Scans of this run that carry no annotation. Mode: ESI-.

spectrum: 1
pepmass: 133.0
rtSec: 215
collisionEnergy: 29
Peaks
87.9	8,
88.9	16,
101.1	12,
114.0	8,
114.9	58,
132.9	1000

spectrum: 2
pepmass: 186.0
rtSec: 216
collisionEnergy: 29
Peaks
91.8	312,
92.8	232,
123.9	435,
124.9	549,
141.0	376,
146.9	551,
147.9	474,
165.8	454,
166.9	1000,
167.9	688

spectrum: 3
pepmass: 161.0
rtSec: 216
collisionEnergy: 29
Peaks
72.8	221,
88.9	245,
96.8	224,
100.8	219,
112.9	262,
116.8	1000,
130.8	703,
132.9	447,
143.0	169,
160.9	253

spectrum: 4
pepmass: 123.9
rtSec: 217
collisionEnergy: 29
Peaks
59.7	34,
61.8	1000,
79.7	732,
90.8	29,
91.7	33,
92.9	25,
104.9	108,
123.8	570

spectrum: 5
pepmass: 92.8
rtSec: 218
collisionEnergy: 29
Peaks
72.0	1,
90.0	1,
91.0	3,
92.8	1000

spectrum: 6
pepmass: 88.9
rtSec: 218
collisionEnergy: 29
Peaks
59.0	1,
71.0	1,
88.7	1000

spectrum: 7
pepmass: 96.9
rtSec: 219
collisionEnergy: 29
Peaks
52.7	28,
96.6	1000

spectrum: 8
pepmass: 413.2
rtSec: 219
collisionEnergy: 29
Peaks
353.3	1000,
371.3	21

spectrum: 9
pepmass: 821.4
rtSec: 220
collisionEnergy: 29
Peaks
517.3	58,
666.4	41,
698.4	1000,
789.4	223,
790.4	43,
803.4	72

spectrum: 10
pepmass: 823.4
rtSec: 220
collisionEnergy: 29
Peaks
698.4	1000,
699.4	436,
700.4	48,
789.5	76,
790.5	39,
803.4	50,
804.4	33

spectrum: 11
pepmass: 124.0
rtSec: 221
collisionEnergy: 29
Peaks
59.7	24,
61.7	1000,
79.6	834,
90.8	31,
91.9	45,
96.7	42,
104.8	134,
123.8	556

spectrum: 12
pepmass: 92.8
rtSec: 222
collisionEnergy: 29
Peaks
72.9	1,
90.0	1,
92.8	1000

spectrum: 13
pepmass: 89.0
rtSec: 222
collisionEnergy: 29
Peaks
87.8	140,
88.8	1000

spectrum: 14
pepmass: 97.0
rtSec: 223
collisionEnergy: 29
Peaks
52.8	26,
96.7	1000

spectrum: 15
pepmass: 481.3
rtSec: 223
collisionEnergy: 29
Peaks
173.0	91,
307.1	36,
449.2	1000,
450.2	179

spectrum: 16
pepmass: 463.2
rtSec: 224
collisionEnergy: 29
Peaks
209.1	419,
253.1	48,
445.2	1000

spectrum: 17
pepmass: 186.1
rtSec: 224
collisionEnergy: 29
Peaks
91.9	259,
92.8	254,
123.8	478,
124.9	525,
141.1	240,
146.8	508,
147.9	375,
165.9	367,
167.0	1000,
167.9	385

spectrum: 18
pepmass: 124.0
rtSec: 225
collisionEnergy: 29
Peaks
59.8	47,
61.7	1000,
79.6	828,
81.2	25,
90.8	46,
96.9	48,
104.8	74,
105.9	22,
123.8	736

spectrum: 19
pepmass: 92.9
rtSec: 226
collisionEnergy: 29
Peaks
73.0	2,
73.9	3,
92.8	1000

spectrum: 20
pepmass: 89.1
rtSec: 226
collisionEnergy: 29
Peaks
87.8	113,
88.7	1000

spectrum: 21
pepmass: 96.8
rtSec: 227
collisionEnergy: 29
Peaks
52.8	27,
96.6	1000

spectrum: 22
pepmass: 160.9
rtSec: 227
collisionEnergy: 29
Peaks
72.9	341,
88.8	368,
96.8	332,
100.8	294,
112.8	383,
116.8	1000,
130.9	758,
132.6	706,
142.9	243,
160.9	440

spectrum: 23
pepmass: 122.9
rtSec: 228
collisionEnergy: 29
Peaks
58.7	18,
59.9	31,
77.8	47,
90.8	38,
96.9	8,
101.9	11,
103.9	15,
104.9	10,
107.9	12,
122.8	1000

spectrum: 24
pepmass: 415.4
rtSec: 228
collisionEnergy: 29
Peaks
142.9	93,
158.8	130,
161.0	1000,
178.9	108,
186.1	29,
234.9	104,
253.1	56,
313.0	53,
397.2	29

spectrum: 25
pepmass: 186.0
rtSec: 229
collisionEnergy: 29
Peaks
90.9	225,
91.8	300,
123.9	485,
124.9	586,
140.8	386,
147.0	379,
148.1	469,
166.0	327,
167.0	1000,
167.9	666

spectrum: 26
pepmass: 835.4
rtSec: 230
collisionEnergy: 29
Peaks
712.4	25,
771.5	198,
772.5	40,
803.4	1000,
804.5	160

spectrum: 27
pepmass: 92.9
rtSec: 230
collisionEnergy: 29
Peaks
73.1	8,
92.8	1000

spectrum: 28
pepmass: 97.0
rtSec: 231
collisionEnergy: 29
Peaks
52.7	27,
96.6	1000

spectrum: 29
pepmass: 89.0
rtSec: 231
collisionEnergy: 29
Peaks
87.9	123,
88.8	1000

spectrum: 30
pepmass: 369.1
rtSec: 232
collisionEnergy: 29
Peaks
112.8	81,
118.9	72,
130.9	35,
143.0	107,
160.9	111,
178.9	1000

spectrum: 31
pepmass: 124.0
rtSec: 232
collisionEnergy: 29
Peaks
59.8	41,
61.8	1000,
79.2	151,
79.8	621,
90.7	47,
91.7	31,
103.9	43,
104.9	66,
106.1	28,
123.9	464

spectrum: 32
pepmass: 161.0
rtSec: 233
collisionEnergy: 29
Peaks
72.8	182,
88.8	207,
96.8	233,
100.9	246,
112.8	321,
116.8	1000,
130.9	712,
132.8	461,
143.0	191,
161.0	262

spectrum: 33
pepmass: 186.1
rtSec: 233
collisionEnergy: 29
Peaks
91.9	257,
123.0	211,
123.9	290,
125.0	564,
140.9	372,
147.1	294,
148.0	334,
166.0	414,
167.1	1000,
168.0	542

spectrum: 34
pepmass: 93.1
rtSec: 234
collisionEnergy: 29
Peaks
61.9	3,
73.9	4,
92.8	1000

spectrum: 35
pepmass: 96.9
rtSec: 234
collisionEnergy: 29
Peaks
52.7	34,
96.6	1000

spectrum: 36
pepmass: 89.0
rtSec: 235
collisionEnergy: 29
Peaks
75.0	2,
88.8	1000

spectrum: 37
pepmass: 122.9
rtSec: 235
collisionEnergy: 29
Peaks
58.6	20,
59.9	52,
77.8	23,
79.9	6,
87.0	10,
90.8	14,
103.9	18,
104.9	23,
122.9	1000

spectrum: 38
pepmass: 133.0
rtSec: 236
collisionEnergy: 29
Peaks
88.8	15,
104.9	5,
113.9	6,
114.9	72,
132.9	1000

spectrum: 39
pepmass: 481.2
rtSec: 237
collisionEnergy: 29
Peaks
172.9	98,
177.1	24,
178.0	26,
231.1	24,
275.0	90,
307.1	112,
449.2	1000,
450.3	139

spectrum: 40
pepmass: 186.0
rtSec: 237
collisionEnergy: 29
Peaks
91.9	254,
115.8	203,
123.9	587,
124.9	406,
140.9	254,
146.9	516,
148.0	454,
165.8	479,
167.0	1000,
168.0	534

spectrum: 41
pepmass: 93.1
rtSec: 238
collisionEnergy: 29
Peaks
91.9	95,
92.7	1000

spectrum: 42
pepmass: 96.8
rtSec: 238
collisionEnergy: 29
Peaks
52.7	32,
95.1	1,
96.6	1000

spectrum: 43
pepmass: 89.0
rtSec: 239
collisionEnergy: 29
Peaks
87.8	119,
88.7	1000

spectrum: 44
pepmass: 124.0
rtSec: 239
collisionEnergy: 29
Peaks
59.7	47,
61.8	1000,
79.5	979,
90.7	99,
92.7	30,
95.9	31,
97.0	38,
103.7	42,
104.8	133,
123.8	882

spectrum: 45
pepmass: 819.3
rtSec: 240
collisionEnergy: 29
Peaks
257.1	42,
301.1	108,
337.2	37,
517.2	1000,
518.2	57,
696.4	59,
697.3	37,
743.4	34,
775.4	129,
787.3	262

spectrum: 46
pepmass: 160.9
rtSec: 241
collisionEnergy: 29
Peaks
72.7	244,
88.8	263,
96.8	258,
100.8	211,
112.9	231,
116.7	1000,
130.9	576,
132.9	352,
142.9	171,
161.0	262

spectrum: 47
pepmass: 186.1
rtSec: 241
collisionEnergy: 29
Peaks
91.7	311,
92.9	222,
124.0	381,
125.0	635,
140.9	453,
147.1	501,
148.0	278,
166.1	484,
166.9	1000,
168.1	491

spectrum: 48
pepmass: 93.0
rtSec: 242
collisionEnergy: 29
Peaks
72.9	1,
92.7	1000

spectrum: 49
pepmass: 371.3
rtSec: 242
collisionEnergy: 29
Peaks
112.8	122,
142.9	56,
158.8	115,
161.0	1000,
179.0	24,
209.2	233

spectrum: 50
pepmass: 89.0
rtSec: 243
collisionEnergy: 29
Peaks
88.0	167,
88.8	1000

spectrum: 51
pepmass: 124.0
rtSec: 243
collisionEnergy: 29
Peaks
58.7	45,
59.6	68,
61.8	1000,
78.6	118,
79.6	963,
90.8	106,
96.8	58,
103.9	39,
104.9	188,
123.9	942

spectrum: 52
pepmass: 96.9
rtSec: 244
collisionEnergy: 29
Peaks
52.7	40,
96.8	1000

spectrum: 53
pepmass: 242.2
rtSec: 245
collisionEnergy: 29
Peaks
181.1	600,
182.1	61,
224.0	41,
225.0	1000,
226.0	144

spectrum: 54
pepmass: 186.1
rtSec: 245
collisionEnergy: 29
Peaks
91.8	291,
123.9	379,
124.9	471,
141.1	281,
146.0	150,
146.9	474,
147.9	405,
166.0	448,
166.9	1000,
167.9	404

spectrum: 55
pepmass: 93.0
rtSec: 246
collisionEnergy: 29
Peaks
91.9	151,
92.9	1000

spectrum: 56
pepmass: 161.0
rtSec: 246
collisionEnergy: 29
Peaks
72.9	213,
88.8	308,
96.8	287,
100.8	248,
112.9	273,
116.6	1000,
130.9	804,
132.7	546,
142.9	278,
160.9	269

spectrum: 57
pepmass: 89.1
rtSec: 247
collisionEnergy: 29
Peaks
74.9	1,
88.8	1000

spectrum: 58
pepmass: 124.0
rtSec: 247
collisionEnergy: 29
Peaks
59.7	38,
61.7	1000,
78.8	89,
79.5	704,
90.8	94,
91.9	43,
103.8	61,
104.9	57,
106.0	34,
123.8	812

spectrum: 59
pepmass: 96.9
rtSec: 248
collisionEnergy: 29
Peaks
52.7	29,
96.7	1000

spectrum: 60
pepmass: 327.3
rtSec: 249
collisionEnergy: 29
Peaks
171.1	1000,
172.1	117,
201.1	165,
211.1	131,
221.1	64,
229.2	305,
239.0	99,
291.3	309,
292.2	65,
309.3	198

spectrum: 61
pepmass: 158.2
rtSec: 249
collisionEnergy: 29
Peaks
157.1	59,
158.1	1000

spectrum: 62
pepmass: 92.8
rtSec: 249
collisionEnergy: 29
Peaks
60.1	1,
92.8	1000

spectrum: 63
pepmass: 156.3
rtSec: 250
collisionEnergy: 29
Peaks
94.0	1,
111.1	4,
112.8	2,
115.1	1,
122.9	2,
127.1	1,
138.9	1,
156.3	1000

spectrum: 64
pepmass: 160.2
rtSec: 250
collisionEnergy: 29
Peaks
159.0	1000,
160.0	138

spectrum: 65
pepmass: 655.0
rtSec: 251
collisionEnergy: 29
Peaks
327.2	1000

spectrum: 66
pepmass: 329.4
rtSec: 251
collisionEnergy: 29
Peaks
171.0	162,
172.1	185,
210.0	187,
211.1	277,
212.1	459,
222.1	177,
229.1	484,
230.1	1000,
292.3	799,
310.2	266

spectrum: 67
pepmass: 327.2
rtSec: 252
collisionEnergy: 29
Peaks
171.0	535,
209.1	170,
211.0	459,
221.0	159,
229.1	1000,
230.2	119,
239.0	180,
291.2	725,
292.3	141,
309.2	283

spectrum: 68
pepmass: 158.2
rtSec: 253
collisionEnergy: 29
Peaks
157.0	98,
158.0	1000

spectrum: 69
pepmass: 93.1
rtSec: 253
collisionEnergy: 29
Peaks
92.0	117,
92.8	1000

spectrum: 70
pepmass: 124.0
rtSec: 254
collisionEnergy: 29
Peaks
59.6	116,
61.8	1000,
79.0	146,
79.7	560,
80.7	25,
90.9	49,
97.0	32,
104.9	106,
108.8	30,
123.9	913

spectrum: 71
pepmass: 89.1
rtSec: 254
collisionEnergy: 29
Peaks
87.9	145,
88.8	1000

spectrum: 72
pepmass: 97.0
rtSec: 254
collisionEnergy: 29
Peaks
52.8	1000,
69.0	23

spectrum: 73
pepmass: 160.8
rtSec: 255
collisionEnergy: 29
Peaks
72.9	390,
88.9	357,
96.8	308,
100.8	353,
112.7	392,
116.8	1000,
130.4	353,
131.0	836,
132.9	480,
160.9	443

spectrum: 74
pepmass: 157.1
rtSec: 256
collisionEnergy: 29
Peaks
112.9	18,
128.9	6,
139.0	13,
157.1	1000

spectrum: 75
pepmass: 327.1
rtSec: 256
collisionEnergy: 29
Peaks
170.9	1000,
172.0	62,
201.1	340,
213.1	109,
229.1	65,
273.2	64,
291.1	324,
308.3	89,
309.1	679,
310.3	60

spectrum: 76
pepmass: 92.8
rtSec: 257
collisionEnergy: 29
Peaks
91.8	117,
92.9	1000

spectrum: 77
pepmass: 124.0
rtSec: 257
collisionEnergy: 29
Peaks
59.8	36,
61.8	866,
77.4	31,
78.9	211,
79.7	553,
90.8	92,
92.9	25,
104.9	110,
105.9	21,
123.8	1000

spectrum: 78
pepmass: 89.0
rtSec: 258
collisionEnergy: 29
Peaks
88.0	198,
88.8	1000

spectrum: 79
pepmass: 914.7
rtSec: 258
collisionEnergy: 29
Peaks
667.6	393,
743.4	385,
753.9	323,
849.7	1000,
853.0	560,
864.4	375,
872.1	441,
882.4	357,
883.9	521,
897.4	507

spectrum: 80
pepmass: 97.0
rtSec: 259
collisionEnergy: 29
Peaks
52.8	35,
96.7	1000

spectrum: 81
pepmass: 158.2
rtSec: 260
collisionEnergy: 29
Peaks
157.1	190,
158.1	1000

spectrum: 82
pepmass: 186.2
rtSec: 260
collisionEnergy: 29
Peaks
91.8	291,
122.8	263,
123.9	368,
125.0	624,
141.0	343,
146.8	663,
147.8	559,
166.0	437,
166.9	1000,
167.9	615

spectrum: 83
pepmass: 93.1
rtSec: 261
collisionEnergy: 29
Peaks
91.8	56,
92.7	1000

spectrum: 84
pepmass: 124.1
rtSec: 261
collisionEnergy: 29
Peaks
59.8	34,
61.7	730,
79.7	566,
80.8	30,
90.8	155,
96.9	31,
103.7	56,
104.9	84,
105.8	37,
123.9	1000

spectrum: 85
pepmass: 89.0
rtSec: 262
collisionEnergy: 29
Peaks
87.9	153,
88.7	1000

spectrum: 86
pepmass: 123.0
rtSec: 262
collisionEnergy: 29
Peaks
58.8	14,
59.7	16,
60.9	6,
77.9	24,
90.6	31,
93.9	6,
95.9	8,
104.1	15,
104.9	8,
122.8	1000

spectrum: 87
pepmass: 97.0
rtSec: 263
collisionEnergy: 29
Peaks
52.8	30,
96.7	1000

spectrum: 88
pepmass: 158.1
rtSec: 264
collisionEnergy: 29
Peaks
157.0	207,
158.0	1000

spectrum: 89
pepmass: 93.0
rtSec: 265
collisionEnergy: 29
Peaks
91.9	111,
92.9	1000

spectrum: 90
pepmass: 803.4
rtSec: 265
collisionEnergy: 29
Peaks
727.3	31,
771.4	1000,
772.4	273

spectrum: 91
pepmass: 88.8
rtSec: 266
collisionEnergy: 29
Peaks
58.9	1,
88.7	1000

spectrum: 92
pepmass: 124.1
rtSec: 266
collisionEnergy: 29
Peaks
59.7	61,
61.0	99,
61.7	1000,
79.5	640,
90.8	72,
96.7	68,
103.8	88,
104.9	139,
105.9	61,
123.8	957

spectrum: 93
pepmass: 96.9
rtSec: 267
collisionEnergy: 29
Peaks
52.6	37,
96.8	1000

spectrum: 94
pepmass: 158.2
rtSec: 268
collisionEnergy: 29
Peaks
112.9	6,
158.0	1000

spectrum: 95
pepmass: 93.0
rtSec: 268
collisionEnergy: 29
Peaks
91.7	107,
92.8	1000

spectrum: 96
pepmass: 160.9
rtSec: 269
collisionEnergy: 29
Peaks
72.9	225,
84.8	159,
88.8	253,
96.7	252,
100.8	292,
112.9	247,
116.7	1000,
130.8	697,
132.9	637,
160.9	394

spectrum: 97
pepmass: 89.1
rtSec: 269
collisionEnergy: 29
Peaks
87.7	97,
88.7	1000

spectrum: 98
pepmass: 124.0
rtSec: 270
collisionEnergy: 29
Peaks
59.9	106,
61.7	995,
79.7	802,
80.8	97,
90.8	126,
96.9	122,
104.9	99,
123.8	1000

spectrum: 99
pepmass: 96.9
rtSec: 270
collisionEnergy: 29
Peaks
52.7	30,
96.6	1000

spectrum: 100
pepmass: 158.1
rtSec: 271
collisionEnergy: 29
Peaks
113.0	9,
128.9	5,
158.0	1000

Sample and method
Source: Nicotiana tabacum
Method: LC-MS negative ion mode, Thermo LTQ
Strain: White Burley
Material: leaf
Data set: M-CMV infected Nicotiana tabacum
Accession: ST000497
